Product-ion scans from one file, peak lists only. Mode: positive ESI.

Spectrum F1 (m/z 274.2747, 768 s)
strong (>30%): 274.2743
weak (<5%): 103.0284 145.9299

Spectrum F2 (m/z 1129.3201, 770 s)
strong (>30%): 221.0848 225.0429 239.0950 299.0620 355.0701 356.0706 359.0282 429.0884
medium (5-30%): 300.0613 430.0904

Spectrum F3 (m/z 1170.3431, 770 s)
strong (>30%): 91.3663
medium (5-30%): 445.3309 547.2716

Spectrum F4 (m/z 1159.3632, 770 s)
strong (>30%): 237.0797
medium (5-30%): 238.0804
weak (<5%): 130.1663 175.1736 184.2230 346.2918

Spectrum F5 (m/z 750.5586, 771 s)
strong (>30%): 88.1122
medium (5-30%): 91.3665
weak (<5%): 75.7831 102.5772 174.8376

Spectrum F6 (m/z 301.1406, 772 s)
strong (>30%): 301.1414
medium (5-30%): 283.0492
weak (<5%): 58.9815 187.0685 240.1570

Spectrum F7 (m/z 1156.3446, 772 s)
strong (>30%): 106.9835 117.7895 189.3282 194.4352 225.1678 267.6568 756.9515

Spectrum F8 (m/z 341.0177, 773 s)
strong (>30%): 73.0470 91.0575 299.0620 341.0175
medium (5-30%): 281.0511 324.9867
weak (<5%): 75.0262 325.0234

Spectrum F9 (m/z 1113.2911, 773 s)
strong (>30%): 297.6944 299.0608 307.8904 356.0705 418.4482 546.0262 558.9314 576.5273 660.1381 984.5996

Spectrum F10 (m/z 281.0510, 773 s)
strong (>30%): 239.0953 281.0511
medium (5-30%): 221.0842 265.0181
weak (<5%): 73.0460 105.0491 113.1204 150.0261 201.8529 266.9979

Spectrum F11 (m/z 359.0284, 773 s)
strong (>30%): 177.0883 207.0989 341.0183 359.0285
medium (5-30%): 73.0469
weak (<5%): 82.9687 94.9016 283.1496 299.0616 344.9770

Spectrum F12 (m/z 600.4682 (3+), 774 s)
strong (>30%): 386.8375 404.8477 415.2538
medium (5-30%): 133.0858 177.1122 284.8904 600.4679
weak (<5%): 221.1381 482.8687 1384.4635

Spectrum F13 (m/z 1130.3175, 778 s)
strong (>30%): 221.0849 225.0427 239.0951 299.0617 355.0701 356.0714 357.0683 359.0292 429.0885
medium (5-30%): 149.0453

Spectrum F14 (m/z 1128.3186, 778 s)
strong (>30%): 225.0425 239.0950 299.0617 355.0699 359.0288 429.0891
medium (5-30%): 149.0451 221.0848 281.0500 285.0103

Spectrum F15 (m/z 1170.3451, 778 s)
strong (>30%): 102.0960 166.9521 207.9113 340.0683 565.8116 588.4503 610.1189 828.9194 1056.3264

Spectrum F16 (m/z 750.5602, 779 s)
strong (>30%): 88.1123
weak (<5%): 150.1049 161.9921 183.0546 249.8299 409.7238 518.3064 710.5679

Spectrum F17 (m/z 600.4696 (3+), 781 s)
strong (>30%): 404.8482 415.2544
medium (5-30%): 133.0859 177.1121 284.8896 386.8373 600.4716
weak (<5%): 327.2027 1042.8400 1233.0529

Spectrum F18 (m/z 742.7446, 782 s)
strong (>30%): 510.7672 528.7789 546.7894
medium (5-30%): 246.9041 309.2148 426.8274 562.5560 586.8115

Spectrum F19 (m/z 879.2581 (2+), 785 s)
strong (>30%): 299.0623 355.0703 359.0290
medium (5-30%): 223.0637 225.0434 281.0509 285.0103 356.0722 371.1017 429.0903

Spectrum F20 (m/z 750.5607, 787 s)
strong (>30%): 88.1123
weak (<5%): 80.0865 163.1105 408.9642

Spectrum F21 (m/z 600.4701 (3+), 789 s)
strong (>30%): 404.8481 415.2545
medium (5-30%): 133.0860 177.1126 284.8892 386.8380 600.4726
weak (<5%): 247.6836 502.8257 925.9751

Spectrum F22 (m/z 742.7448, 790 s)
strong (>30%): 510.7681 528.7797 546.7880
medium (5-30%): 130.0141 408.8206 426.8303

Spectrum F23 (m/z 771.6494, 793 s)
strong (>30%): 771.6533
medium (5-30%): 59.0494 185.9305 204.7615 377.9897

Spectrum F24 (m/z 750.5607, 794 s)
strong (>30%): 88.1123
weak (<5%): 59.0496 69.0467 92.0260 110.9737 425.4869 527.4886

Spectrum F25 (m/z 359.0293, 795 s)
strong (>30%): 177.0887 207.0993 359.0287
medium (5-30%): 73.0469 341.0182 344.9761
weak (<5%): 91.0573 260.9017 299.0620 324.9873

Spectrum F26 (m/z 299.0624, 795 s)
strong (>30%): 299.0622
medium (5-30%): 281.0511
weak (<5%): 53.8776 56.3962 61.2815 90.3651 91.3669 182.6804 218.1498 222.4158

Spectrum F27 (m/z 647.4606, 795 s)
strong (>30%): 647.4595
weak (<5%): 64.0218 222.2616 253.8424 323.9782 408.8746 595.7592

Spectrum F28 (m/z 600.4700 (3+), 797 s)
strong (>30%): 404.8479
medium (5-30%): 133.0863 177.1120 386.8382 415.2545 600.4699
weak (<5%): 221.1390 284.8890 494.5471 808.8953

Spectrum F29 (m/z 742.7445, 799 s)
strong (>30%): 510.7661 528.7800 546.7860
medium (5-30%): 261.8966 296.7320 408.8141 426.8299 435.1509 524.9200 653.5578

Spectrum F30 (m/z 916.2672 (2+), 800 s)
strong (>30%): 299.0620 355.0701 356.0710 359.0289
medium (5-30%): 223.0636 281.0509 285.0100 360.0293 371.1026 429.0887

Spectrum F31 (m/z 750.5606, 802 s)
strong (>30%): 88.1123
weak (<5%): 59.0495 73.0251 109.0702 176.9192 543.4602 685.4980

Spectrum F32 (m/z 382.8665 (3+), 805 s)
strong (>30%): 164.9302 266.8785 284.8891
medium (5-30%): 142.9483 244.8971 262.9071 364.8560
weak (<5%): 91.3671 346.8460 382.8660

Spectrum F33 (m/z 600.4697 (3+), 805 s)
strong (>30%): 404.8480 415.2527
medium (5-30%): 133.0856 177.1123 284.8899 386.8367
weak (<5%): 289.1109 415.2009 600.4688 1147.9343

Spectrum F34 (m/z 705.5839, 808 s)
strong (>30%): 705.5840
weak (<5%): 59.0496 430.0539 453.3693 546.8223

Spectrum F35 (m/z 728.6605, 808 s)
strong (>30%): 93.8720 100.0057 258.0760 350.0049 451.7062 721.7523

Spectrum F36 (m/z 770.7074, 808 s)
strong (>30%): 88.1122
weak (<5%): 76.0226 265.2726 446.3387 711.6533 728.6246 730.4310

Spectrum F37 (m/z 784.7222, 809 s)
strong (>30%): 102.1280
weak (<5%): 61.0875 85.1013 218.7925 341.0873 368.9339

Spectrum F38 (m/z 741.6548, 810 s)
strong (>30%): 59.0608
medium (5-30%): 203.2354 402.6642 560.7131 667.4468 713.5507
weak (<5%): 54.9451 94.9086 118.0601 154.8033

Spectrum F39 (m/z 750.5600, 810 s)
strong (>30%): 88.1122
weak (<5%): 63.0288 75.9210 312.9029 329.8000 363.6806 465.4034 653.1445 700.5002

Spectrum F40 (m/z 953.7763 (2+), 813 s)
strong (>30%): 285.0097 299.0626 355.0703 356.0703 359.0296
medium (5-30%): 223.0637 357.0692 360.0292 371.1029 429.0902

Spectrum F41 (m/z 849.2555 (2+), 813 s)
strong (>30%): 237.0795 299.0612 355.0699 356.0719 359.0297
medium (5-30%): 223.0637 238.0785 285.0109 429.0896 688.8043

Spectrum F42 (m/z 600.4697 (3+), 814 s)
strong (>30%): 404.8481 415.2536
medium (5-30%): 133.0862 177.1119 284.8899 386.8383
weak (<5%): 382.8670 600.4692 952.8331 1002.8760

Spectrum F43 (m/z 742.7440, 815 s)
strong (>30%): 510.7690 528.7783 546.7903
medium (5-30%): 60.0811 155.1981 182.0345 408.8216 426.8298 640.7405 715.1026

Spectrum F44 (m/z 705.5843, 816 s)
strong (>30%): 705.5826
weak (<5%): 52.8963 88.0018 154.1635 159.0376 284.3267 645.2258

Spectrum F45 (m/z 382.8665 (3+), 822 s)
strong (>30%): 164.9302 266.8785 284.8891
medium (5-30%): 142.9483 244.8967 262.9072 346.8442
weak (<5%): 364.8563 382.8669

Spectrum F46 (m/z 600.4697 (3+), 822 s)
strong (>30%): 404.8480 415.2541
medium (5-30%): 133.0864 177.1119 386.8380 600.4734
weak (<5%): 221.1392 284.8874 502.8262 955.4985

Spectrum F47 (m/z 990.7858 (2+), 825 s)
strong (>30%): 285.0094 299.0619 355.0703 356.0695 359.0290
medium (5-30%): 341.0196 357.0699 360.0294 371.1016 429.0911

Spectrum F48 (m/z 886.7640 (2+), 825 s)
strong (>30%): 237.0795 299.0612 355.0703 356.0720 359.0306
medium (5-30%): 223.0645 285.0105 357.0690 429.0888 672.6842

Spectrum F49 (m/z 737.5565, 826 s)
strong (>30%): 737.5553
medium (5-30%): 162.1542 663.2477
weak (<5%): 116.0072 151.0939 197.9373

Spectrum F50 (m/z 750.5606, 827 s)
strong (>30%): 88.1123
weak (<5%): 59.0496 69.9523 101.9828 170.0318 290.8513 350.1790 474.7589 600.2108 696.5200

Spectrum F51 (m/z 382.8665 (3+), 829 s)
strong (>30%): 164.9303 266.8785 284.8892
medium (5-30%): 142.9484 244.8961 262.9072
weak (<5%): 346.8446 360.0305 364.8546 382.8667

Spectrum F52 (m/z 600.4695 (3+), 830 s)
strong (>30%): 404.8481 415.2527
medium (5-30%): 133.0859 177.1122 284.8903 386.8376 600.4660
weak (<5%): 221.1386 382.8665 585.4896

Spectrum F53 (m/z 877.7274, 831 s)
strong (>30%): 877.7289
medium (5-30%): 100.0825 102.0100 161.8598 597.4805

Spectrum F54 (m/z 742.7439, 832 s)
strong (>30%): 510.7721 528.7789 546.7899
medium (5-30%): 59.0496 142.9484 156.0284 231.1756 395.9634 426.8259 471.3012

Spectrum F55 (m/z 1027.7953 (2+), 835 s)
strong (>30%): 285.0093 299.0620 355.0701 356.0712 359.0276
medium (5-30%): 357.0682 360.0300 371.1014 429.0891 430.0922

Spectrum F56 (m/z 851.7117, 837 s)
strong (>30%): 851.7091
medium (5-30%): 239.8944 241.8443 391.3925
weak (<5%): 63.9903

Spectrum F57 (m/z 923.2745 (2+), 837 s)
strong (>30%): 237.0795 299.0619 355.0699 359.0287
medium (5-30%): 223.0638 285.0107 341.0197 356.0702 371.1031 429.0896

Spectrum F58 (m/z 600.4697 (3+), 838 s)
strong (>30%): 386.8365 404.8479 415.2547
medium (5-30%): 133.0861 177.1121 284.8893 600.4703
weak (<5%): 382.8674 619.2561 674.1414

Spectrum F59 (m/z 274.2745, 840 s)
strong (>30%): 274.2743
weak (<5%): 69.8846 129.6462

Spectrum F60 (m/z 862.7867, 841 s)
strong (>30%): 172.9227 301.9015 539.5855 550.7561

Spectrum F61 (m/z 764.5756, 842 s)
strong (>30%): 102.1279
medium (5-30%): 444.9380 649.3856
weak (<5%): 263.8975

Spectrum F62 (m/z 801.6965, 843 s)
strong (>30%): 801.6920
medium (5-30%): 136.9019 319.1707 559.4750

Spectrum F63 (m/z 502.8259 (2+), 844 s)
strong (>30%): 284.8893 386.8375 404.8481
medium (5-30%): 164.9301 266.8787 299.0617 306.8715 368.8272
weak (<5%): 91.3666 382.8645

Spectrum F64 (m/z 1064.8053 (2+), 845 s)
strong (>30%): 299.0626 355.0701 356.0708 359.0287
medium (5-30%): 285.0089 357.0674 360.0303 371.0991 429.0886 430.0911

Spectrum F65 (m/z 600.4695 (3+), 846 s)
strong (>30%): 404.8479 415.2552
medium (5-30%): 133.0861 177.1121 284.8897 386.8391 600.4728
weak (<5%): 164.9297 502.8207 1736.4341

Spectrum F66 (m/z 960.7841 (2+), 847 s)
strong (>30%): 237.0797 299.0621 355.0703 356.0723 359.0288 429.0879
medium (5-30%): 238.0800 285.0108 648.7473 666.7487

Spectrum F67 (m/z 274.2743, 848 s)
strong (>30%): 274.2744
weak (<5%): 100.6138

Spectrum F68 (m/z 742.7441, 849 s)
strong (>30%): 510.7668 528.7776 546.7894
medium (5-30%): 390.6595 408.8179 409.8027 448.8042 492.7521 665.5140 677.4353

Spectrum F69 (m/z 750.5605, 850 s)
strong (>30%): 88.1122
medium (5-30%): 732.7575
weak (<5%): 61.9782 174.8809 661.6801

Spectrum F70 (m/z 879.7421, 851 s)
strong (>30%): 879.7421
medium (5-30%): 245.2903 597.4849 623.5014 706.3116 790.1592 865.2904
weak (<5%): 116.8537 128.1079 235.0561

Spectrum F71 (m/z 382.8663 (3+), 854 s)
strong (>30%): 164.9303 266.8788 284.8893
medium (5-30%): 142.9481 244.8965 262.9072 364.8561
weak (<5%): 346.8441 382.8659

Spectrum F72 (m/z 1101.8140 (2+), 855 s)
strong (>30%): 285.0098 299.0619 355.0703 356.0704 359.0288
medium (5-30%): 357.0677 360.0301 371.1016 429.0897 430.0903

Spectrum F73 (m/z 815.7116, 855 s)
strong (>30%): 815.7104
medium (5-30%): 87.9767 113.0442 210.8396 293.7095 559.4720 738.1071

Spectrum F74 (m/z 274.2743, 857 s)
strong (>30%): 274.2743
weak (<5%): 160.0995

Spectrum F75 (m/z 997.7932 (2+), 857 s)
strong (>30%): 237.0799 299.0616 355.0705 356.0710 359.0299
medium (5-30%): 223.0641 285.0087 357.0709 360.0294 429.0910

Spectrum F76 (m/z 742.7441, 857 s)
strong (>30%): 510.7695 528.7787 546.7923
medium (5-30%): 62.9088 113.0953 113.1283 261.8363 408.8198 426.8310
weak (<5%): 76.9378

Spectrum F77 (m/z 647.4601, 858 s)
strong (>30%): 647.4600
medium (5-30%): 441.2915
weak (<5%): 57.9070 59.0494 72.0027 125.9641 346.1872 511.9527

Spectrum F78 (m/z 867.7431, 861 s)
strong (>30%): 867.7399
medium (5-30%): 66.0107 71.8792 94.1009 213.9473 276.1542 369.0516 585.4882 612.0219

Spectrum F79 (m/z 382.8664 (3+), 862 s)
strong (>30%): 164.9302 266.8786 284.8891
medium (5-30%): 142.9483 244.8968 262.9073
weak (<5%): 346.8450 364.8558 382.8657

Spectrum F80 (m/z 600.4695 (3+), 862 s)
strong (>30%): 404.8478 415.2542
medium (5-30%): 133.0861 177.1122 284.8894 386.8386 600.4726
weak (<5%): 164.9301 502.8266 1409.2758

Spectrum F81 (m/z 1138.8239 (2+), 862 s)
strong (>30%): 285.0099 299.0622 355.0704 356.0712 359.0285
medium (5-30%): 357.0683 360.0294 371.1014 429.0891 430.0905

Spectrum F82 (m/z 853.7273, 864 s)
strong (>30%): 853.7192
medium (5-30%): 115.1386 128.0580 206.7797 332.3219 433.9678 465.6616 483.4718 549.5751

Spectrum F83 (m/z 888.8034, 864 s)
strong (>30%): 589.5185
medium (5-30%): 266.9883 410.9219 589.8818 603.5301 617.5499

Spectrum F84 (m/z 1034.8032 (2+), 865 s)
strong (>30%): 237.0798 285.0102 299.0619 355.0708 359.0290
medium (5-30%): 238.0810 356.0724 357.0690 360.0302 429.0912

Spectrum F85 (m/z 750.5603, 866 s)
strong (>30%): 88.1122
weak (<5%): 56.8373 59.6133 72.8001 149.0518 157.3617 202.4253 697.4453

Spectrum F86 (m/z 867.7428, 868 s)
strong (>30%): 867.7449
medium (5-30%): 63.2926 65.3851 95.2328 106.2881 773.9396

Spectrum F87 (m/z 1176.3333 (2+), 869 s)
strong (>30%): 285.0099 299.0620 355.0705 356.0714 359.0283
medium (5-30%): 300.0631 357.0680 360.0310 371.1026 429.0880

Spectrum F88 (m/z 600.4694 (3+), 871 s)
strong (>30%): 386.8375 404.8478 415.2538
medium (5-30%): 133.0861 177.1120 284.8886 502.8277 600.4712
weak (<5%): 266.8771 1267.3927

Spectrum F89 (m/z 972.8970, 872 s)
strong (>30%): 88.1122
weak (<5%): 77.5973 84.5650 124.6671 143.6304 172.5595 597.6834

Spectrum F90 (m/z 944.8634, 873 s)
strong (>30%): 184.7942 206.8296 300.7278 800.3684

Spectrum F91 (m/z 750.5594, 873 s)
strong (>30%): 88.1123
weak (<5%): 85.0338 101.8640 271.1755 332.8196 419.9789 641.8168

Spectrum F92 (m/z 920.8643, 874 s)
strong (>30%): 88.1123
medium (5-30%): 217.9748 238.9512 449.9802 637.2947 842.8019

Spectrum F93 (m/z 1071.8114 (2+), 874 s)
strong (>30%): 237.0797 285.0098 299.0622 355.0702 356.0712 359.0285
medium (5-30%): 357.0676 360.0290 371.1024 429.0896

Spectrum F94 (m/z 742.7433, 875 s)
strong (>30%): 510.7660 528.7781 546.7922
medium (5-30%): 72.0061 142.9491 426.8305 448.8083 492.6738 492.7536 509.0380

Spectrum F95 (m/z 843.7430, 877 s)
strong (>30%): 843.7425
medium (5-30%): 59.0497 59.0683 158.1212 174.9670 386.8262 422.7924 552.1119

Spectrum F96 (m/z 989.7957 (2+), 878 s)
strong (>30%): 285.0093 299.0616 355.0710 356.0717 359.0289 429.0897
medium (5-30%): 225.0431 300.0621 341.0197 357.0699

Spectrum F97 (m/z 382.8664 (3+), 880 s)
strong (>30%): 164.9303 266.8786 284.8892
medium (5-30%): 142.9483 244.8960 262.9072 364.8564
weak (<5%): 346.8453 382.8661

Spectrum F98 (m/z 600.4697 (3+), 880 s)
strong (>30%): 404.8484 415.2538
medium (5-30%): 133.0860 177.1119 284.8892 386.8375 600.4691
weak (<5%): 266.8796 382.8687 1564.6467

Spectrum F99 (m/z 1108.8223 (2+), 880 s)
strong (>30%): 237.0795 285.0108 299.0617 355.0703 359.0280
medium (5-30%): 238.0801 356.0708 357.0682 371.1041 429.0896

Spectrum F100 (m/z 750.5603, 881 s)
strong (>30%): 88.1123
weak (<5%): 59.0494 63.9267 160.8569 195.7997 308.9727 595.3018

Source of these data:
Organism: Homo sapiens
Acquired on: Thermo Q Exactive Orbitrap
Method: positive polarity, reversed-phase C18
Extract: butanol-methanol (1:1)
Material: LNCaP AI cells
Run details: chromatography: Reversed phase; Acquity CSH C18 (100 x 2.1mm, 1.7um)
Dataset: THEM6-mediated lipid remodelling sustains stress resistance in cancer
